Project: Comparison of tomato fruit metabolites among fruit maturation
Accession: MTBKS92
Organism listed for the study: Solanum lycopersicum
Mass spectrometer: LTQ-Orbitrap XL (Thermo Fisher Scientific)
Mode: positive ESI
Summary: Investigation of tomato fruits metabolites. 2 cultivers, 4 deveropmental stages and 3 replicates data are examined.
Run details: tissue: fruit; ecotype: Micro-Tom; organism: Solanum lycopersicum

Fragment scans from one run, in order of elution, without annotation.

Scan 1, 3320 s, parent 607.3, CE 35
606.9 (100)

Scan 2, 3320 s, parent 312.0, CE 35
197.9 (21), 251.8 (43), 269.3 (38), 283.7 (17), 291.9 (86), 294.1 (100), 294.9 (9), 302.1 (30)

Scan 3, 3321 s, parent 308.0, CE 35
272.0 (16), 272.9 (43), 289.8 (18), 290.8 (100)

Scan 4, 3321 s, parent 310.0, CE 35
264.8 (49), 281.9 (100), 282.9 (71), 289.7 (27)

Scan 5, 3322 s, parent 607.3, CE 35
606.9 (100)

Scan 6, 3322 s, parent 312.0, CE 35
179.0 (16), 251.9 (9), 265.9 (40), 266.8 (30), 291.3 (37), 293.7 (100)

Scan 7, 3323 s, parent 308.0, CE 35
178.9 (15), 287.8 (14), 289.8 (100)

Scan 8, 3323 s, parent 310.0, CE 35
251.8 (17), 263.7 (18), 274.0 (5), 281.7 (14), 289.1 (16), 291.7 (100), 292.7 (7), 300.8 (24)

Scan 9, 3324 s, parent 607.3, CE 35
606.9 (100)

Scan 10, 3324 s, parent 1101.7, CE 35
484.9 (7), 485.9 (7), 608.1 (5), 646.9 (13), 648.0 (27), 665.0 (88), 666.0 (100), 860.1 (6), 876.0 (4), 891.4 (4), 892.1 (11), 893.0 (28), 1043.9 (73), 1083.6 (5), 1084.3 (53), 1085.3 (5)

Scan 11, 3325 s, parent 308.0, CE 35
132.9 (16), 272.0 (32), 272.9 (11), 277.3 (17), 279.9 (28), 280.7 (26), 289.9 (100), 290.8 (92), 305.3 (13)

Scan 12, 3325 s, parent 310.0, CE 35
214.0 (1), 227.8 (1), 234.8 (1), 251.9 (1), 258.8 (1), 274.2 (1), 280.8 (1), 281.7 (1), 291.1 (1), 291.9 (1), 309.6 (100)
